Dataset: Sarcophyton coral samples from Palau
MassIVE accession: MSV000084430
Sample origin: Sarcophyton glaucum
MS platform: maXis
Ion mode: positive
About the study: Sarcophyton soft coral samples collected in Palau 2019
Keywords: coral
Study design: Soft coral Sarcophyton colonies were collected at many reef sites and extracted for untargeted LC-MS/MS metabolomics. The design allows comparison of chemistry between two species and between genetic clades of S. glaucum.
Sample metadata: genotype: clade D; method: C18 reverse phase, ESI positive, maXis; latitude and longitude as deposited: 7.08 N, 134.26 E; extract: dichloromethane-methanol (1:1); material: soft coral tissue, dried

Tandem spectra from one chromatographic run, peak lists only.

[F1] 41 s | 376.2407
376.239 999
105.043 266
107.059 241
133.076 239
163.054 231
169.081 226
119.060 214
183.098 192
358.233 189
135.057 185
143.062 167
157.079 163
255.124 160
187.057 160
145.078 157
159.059 151
161.075 150
317.127 147
121.075 144
203.089 144
229.106 144
149.073 141
147.058 135
175.055 126
173.077 124
181.081 124
199.093 124
175.093 120
211.093 119
289.126 118
95.056 117
131.063 115
374.197 115
151.090 113
201.071 110
267.161 110

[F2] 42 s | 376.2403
376.240 999
145.078 274
157.080 212
133.077 184
119.061 179
147.057 171
159.058 166
131.061 165
183.098 162
107.059 157
143.062 155
209.115 149
121.076 148
105.043 147
358.227 141
159.096 136
169.080 135
255.123 130
161.075 129
185.077 124
171.096 119
177.072 118
195.097 116
227.128 115
175.057 114
173.113 105
189.073 104
109.074 102
151.052 101
229.107 101
95.058 99
155.063 99
267.159 98
185.113 97
173.077 95
123.056 94

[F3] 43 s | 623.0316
623.032 999
540.004 790
477.986 279
558.014 249
393.965 173
475.989 156
455.983 132
415.967 102
413.971 98
541.008 82
331.943 79
351.953 57
289.931 42
478.987 42
290.915 36

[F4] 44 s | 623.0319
623.032 999
540.004 893
477.985 349
558.015 272
475.990 218
393.963 210
455.983 163
415.966 123
413.969 123
331.944 111
541.006 107
351.952 84
457.978 67
289.932 57
287.936 44
329.948 39
395.959 39
353.948 39
478.987 39
269.924 37

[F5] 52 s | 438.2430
276.147 999
207.109 233
360.208 183
277.148 176
358.228 131
361.212 89
392.237 85
192.083 63
374.225 57
105.042 55
206.102 55
278.152 53
436.198 51
359.177 46
346.230 44
321.119 40
375.228 34
348.207 32
264.145 32
273.104 32
376.234 32
290.161 30

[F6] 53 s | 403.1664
403.165 999
341.126 338
357.126 332
359.179 310
376.242 297
387.168 291
357.160 250
401.147 247
371.135 242
301.127 240
373.152 231
401.188 223
135.055 196
359.138 193
355.178 184
175.056 164
161.076 153
173.076 153
385.151 152
115.031 143
179.021 139
133.077 136
145.079 134
331.146 131
386.160 130
159.098 129
329.125 127
121.076 126
165.035 123
358.229 120
98.031 118
119.062 118
171.098 118
157.082 117
231.120 117
199.130 116

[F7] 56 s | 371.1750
371.176 999
135.056 92
369.159 87
131.061 87
105.043 70
224.107 66
369.200 61
109.038 58
159.094 58
247.919 56
161.075 55
58.930 50
175.095 48
177.074 48
315.148 48
118.958 46
93.044 46
157.080 45
95.060 44
165.066 43
355.186 43
163.053 38
120.954 37
173.109 37
119.061 37
144.062 37
173.077 36
147.059 35
204.955 35
143.061 35
150.071 34
174.068 34
121.077 33
215.092 33
199.092 32
171.061 32

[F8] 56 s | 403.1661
403.166 999
373.152 360
301.164 286
371.174 269
145.076 263
345.161 231
357.126 231
401.147 226
401.183 223
231.046 216
119.060 199
357.164 199
107.059 193
203.050 190
185.113 174
341.128 169
161.036 168
259.082 164
257.066 154
105.042 153
93.040 149
371.143 148
149.074 147
387.171 142
159.096 136
161.074 135
173.035 134
151.053 131
173.077 131
385.146 131
189.110 128
109.038 125
191.086 121
400.219 121
169.083 120
329.133 115

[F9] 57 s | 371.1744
371.175 999
369.160 98
353.164 89
369.192 87
133.078 84
123.058 70
105.044 68
147.095 65
95.058 64
147.059 63
149.074 61
109.076 60
161.111 60
197.079 58
119.058 57
131.062 55
327.192 55
111.054 53
81.039 51
229.904 49
190.074 48
315.146 45
100.942 44
107.060 43
139.089 42
181.084 42
165.068 42
157.078 40
145.078 40
185.082 39
139.051 38
141.063 37
159.096 37
130.047 35

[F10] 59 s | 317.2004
133.078 999
171.096 933
119.060 932
159.095 909
175.092 891
145.078 866
161.074 849
157.078 786
107.059 743
147.095 722
105.043 708
131.061 702
149.075 672
81.040 650
173.112 563
197.114 559
169.081 549
93.042 508
121.077 497
143.062 497
135.094 473
147.058 438
211.130 432
79.025 421
185.111 418
189.108 407
155.063 405
299.188 404
183.098 385
91.025 372
239.127 367
135.057 360
109.075 352
201.109 347
161.111 342
225.147 341

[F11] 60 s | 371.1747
371.174 999
369.159 204
145.079 133
353.160 122
107.060 121
369.201 110
143.062 100
119.061 98
147.099 87
149.075 86
355.139 83
169.079 79
327.149 77
123.053 75
355.183 75
111.054 71
125.035 69
135.058 68
207.096 65
137.070 64
148.060 63
150.077 62
159.103 62
201.110 61
171.100 60
93.043 59
355.941 59
272.131 58
109.040 57
162.077 57
247.916 57
345.197 57
309.211 57
160.980 55
317.156 54

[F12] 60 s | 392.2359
332.212 999
360.208 605
314.176 588
392.237 524
318.196 385
236.113 379
266.126 375
163.055 331
162.047 307
151.092 284
179.050 262
222.096 258
145.079 243
93.042 237
178.043 233
107.059 232
180.059 229
175.056 225
333.215 221
135.058 220
203.089 218
202.079 217
208.080 213
105.044 197
131.063 188
165.069 187
149.037 185
147.058 184
269.142 178
278.124 170
173.040 167
159.059 167
174.085 164
189.072 163
199.093 163
161.039 160

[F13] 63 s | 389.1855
389.185 999
387.170 390
332.213 195
355.139 158
341.164 157
360.210 138
203.089 137
163.055 122
299.152 118
93.042 116
359.179 114
318.196 110
157.080 105
107.058 103
314.177 98
109.038 95
189.073 95
147.058 93
91.026 90
236.113 82
219.081 81
149.038 80
105.043 80
161.075 79
205.107 78
179.053 76
266.127 76
164.061 73
301.132 72
211.094 72
357.161 69
145.079 67
175.092 66
241.105 65
222.101 62
213.114 60

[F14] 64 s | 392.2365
332.214 999
392.237 931
390.191 898
163.054 785
107.057 763
159.094 759
135.057 659
359.174 652
149.075 617
133.077 576
105.043 554
389.188 543
203.086 502
161.077 493
119.060 486
93.041 478
318.194 471
360.210 449
266.126 438
109.073 432
159.060 427
169.081 419
161.037 388
178.043 373
314.177 371
131.062 369
173.110 366
179.047 364
208.080 362
157.081 355
287.150 355
204.093 347
175.053 344
145.078 342
173.073 342
151.091 340

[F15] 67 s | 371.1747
371.174 999
369.161 202
171.097 121
369.222 109
161.072 103
355.944 100
341.170 89
157.079 84
119.062 82
163.088 81
147.095 79
133.040 77
191.086 77
131.063 75
355.183 73
171.063 71
327.152 69
343.182 66
331.182 57
151.054 56
199.093 56
147.020 54
197.113 54
329.164 54
172.100 53
81.042 52
183.103 50
93.040 48
268.132 48
269.104 48
201.080 47
313.127 47

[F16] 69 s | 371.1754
371.175 999
369.159 396
121.077 192
145.078 134
119.060 120
167.085 117
131.062 112
95.023 102
95.058 96
355.176 89
105.042 88
327.149 83
159.060 83
329.948 80
123.057 77
160.101 77
269.924 75
276.976 73
183.096 71
203.056 70
315.141 67
233.137 67
185.110 66
149.073 64
189.072 64
297.985 64
157.077 62
209.116 62
245.093 62
273.136 60
299.155 60
160.903 59
188.091 59
369.221 58

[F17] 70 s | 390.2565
390.258 999
371.178 745
388.175 614
163.055 513
343.145 511
161.075 471
185.079 410
119.060 409
133.077 383
331.179 382
91.026 369
135.056 359
231.090 316
177.070 314
173.076 309
342.132 292
151.050 280
183.097 279
155.062 276
317.128 276
203.088 266
145.080 263
93.042 261
341.165 261
149.036 255
372.175 255
123.056 249
165.068 247
373.191 237
287.109 228
157.079 226
105.045 225
247.117 220
359.175 218
313.165 212
131.060 208

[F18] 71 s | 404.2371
358.229 999
359.233 222
369.156 83
346.227 82
207.105 65
119.059 58
192.083 55
131.062 54
163.054 52
161.038 51
301.166 49
234.132 46
161.072 45
183.097 44
373.159 44
206.098 40
345.162 38
175.054 36
387.173 36
287.113 35
371.169 35
373.257 35
145.075 34
220.118 34
357.128 30
385.158 30

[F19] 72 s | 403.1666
358.229 999
369.159 994
359.232 412
403.168 367
401.186 186
370.161 169
105.043 160
329.126 148
371.177 132
257.064 132
357.157 113
373.161 109
387.169 106
346.231 105
163.054 104
131.062 103
157.078 100
341.128 99
371.136 97
175.058 94
173.037 92
107.061 91
147.094 87
169.083 83
374.228 83
245.098 81
165.068 80
207.106 76
185.112 76
205.067 72
183.095 71
199.093 70
373.255 70
357.122 69
361.152 69
343.138 68

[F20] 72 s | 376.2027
376.201 999
357.157 88
131.062 50
145.078 35
374.183 34
358.193 33
374.260 32
159.093 30
163.051 29
173.075 29
169.077 29
149.075 27
191.088 27
119.064 27
303.144 26
147.059 25
185.110 24
317.126 24
171.094 24
105.042 23
273.139 23
229.108 23
203.064 22
195.097 22
317.160 21
225.113 21
331.125 21
175.054 20
165.071 20
155.064 20
189.074 19
271.160 19
183.098 19
215.038 18
163.090 18
173.116 18

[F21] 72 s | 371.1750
371.174 999
369.159 394
107.060 159
369.196 159
159.095 154
135.057 130
81.040 125
355.176 125
131.062 114
331.138 113
187.094 110
119.059 103
155.065 102
195.084 98
161.075 97
247.919 97
269.925 95
215.125 87
190.074 84
315.142 82
147.095 81
347.143 73
177.071 73
167.048 72
171.095 70
229.902 69
105.040 68
121.077 68
142.057 68
314.133 66
303.078 65
133.081 64
297.978 64
84.928 61
270.961 60
283.159 59

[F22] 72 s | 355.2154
355.215 999
167.050 368
139.052 203
133.078 198
145.077 196
135.058 129
107.057 108
111.054 98
137.039 97
109.037 91
147.059 89
149.038 89
105.043 86
168.060 85
91.024 78
151.091 78
121.077 72
171.094 72
129.044 72
151.049 72
159.095 71
95.057 70
163.059 69
197.114 69
93.041 67
157.081 67
175.088 66
119.058 65
149.074 65
123.055 65
336.209 63
199.129 56
353.177 53
183.103 52
125.036 52
177.109 52

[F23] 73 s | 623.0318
623.032 999
540.005 878
477.986 336
558.017 276
475.990 199
393.963 189
455.982 167
541.007 128
413.970 124
415.966 118
331.945 99
351.950 72
289.933 61
353.947 47
457.980 43
333.938 40
329.949 40
373.955 38
395.961 38
291.928 37
269.924 36

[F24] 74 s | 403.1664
369.159 999
370.162 191
403.167 92
257.064 71
358.232 69
329.127 67
371.172 65
343.144 61
341.167 59
301.130 52
119.060 50
111.018 47
401.161 44
215.056 43
157.077 41
301.096 40
145.042 39
359.177 39
145.078 38
225.109 36
173.076 35
161.073 35
191.087 35
385.155 35
359.142 34
285.098 34
183.100 34
339.104 33
163.012 33
105.046 32
203.052 32
98.035 31
371.136 31
173.040 30

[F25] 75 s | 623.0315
623.031 999
540.004 845
477.985 341
558.016 276
393.964 209
475.991 188
455.984 186
413.970 127
415.966 105
331.944 103
541.005 86
351.950 77
289.932 65
353.949 48
457.979 46
373.956 43
333.940 39
478.987 38
395.963 37
291.928 36

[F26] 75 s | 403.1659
369.158 999
403.164 221
358.229 176
370.162 153
371.167 107
329.127 99
401.185 96
301.128 87
385.190 83
387.173 76
401.217 76
341.170 73
119.059 73
203.089 69
357.117 68
301.166 68
303.112 68
357.159 63
143.062 60
163.054 60
259.079 60
367.142 58
373.153 58
287.113 53
171.060 49
145.078 49
385.152 47
201.073 46
95.020 46
295.160 44
243.123 42
187.054 42
177.072 41
353.164 41
313.133 41
343.140 41

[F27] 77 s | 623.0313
623.032 999
540.004 862
477.985 326
558.014 290
393.964 210
475.989 196
455.983 165
413.971 142
331.944 115
415.967 109
541.005 96
351.951 64
289.931 52
457.979 51
395.959 50
353.946 48
290.916 44
373.957 40
125.967 39
478.982 38
269.923 37
329.948 37

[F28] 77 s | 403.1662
369.162 999
403.165 784
301.128 332
401.182 329
371.176 316
143.062 310
357.157 296
357.127 286
358.233 277
387.173 277
373.159 276
231.084 275
373.195 269
301.160 260
401.147 259
163.056 242
359.171 229
329.128 225
331.149 192
159.060 191
343.134 184
105.042 172
361.158 169
341.192 166
161.077 165
355.134 164
84.935 159
119.021 158
341.164 158
385.154 156
315.147 152
401.220 148
95.022 144
317.126 144
339.152 142
205.068 141

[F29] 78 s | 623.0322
623.032 999
540.004 842
477.985 321
558.016 276
393.963 184
475.991 171
455.983 159
413.971 126
415.966 117
331.944 104
541.005 92
289.931 71
351.951 63
457.979 57
353.947 41
478.983 41
291.144 40
269.924 38
287.937 37
291.928 37

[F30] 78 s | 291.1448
291.144 999
121.076 103
107.060 70
133.079 69
149.074 67
81.040 60
131.061 58
119.060 55
171.094 54
173.113 50
273.130 50
154.056 49
169.082 49
145.077 48
93.044 47
105.043 45
79.023 43
99.016 40
155.066 39
163.127 38
129.045 37
135.092 36
148.097 35
161.076 34
146.049 34
159.059 33
109.075 31
146.085 31
202.078 31
84.931 31
157.081 31
168.915 31
186.121 31
156.998 30
174.879 30
141.046 29
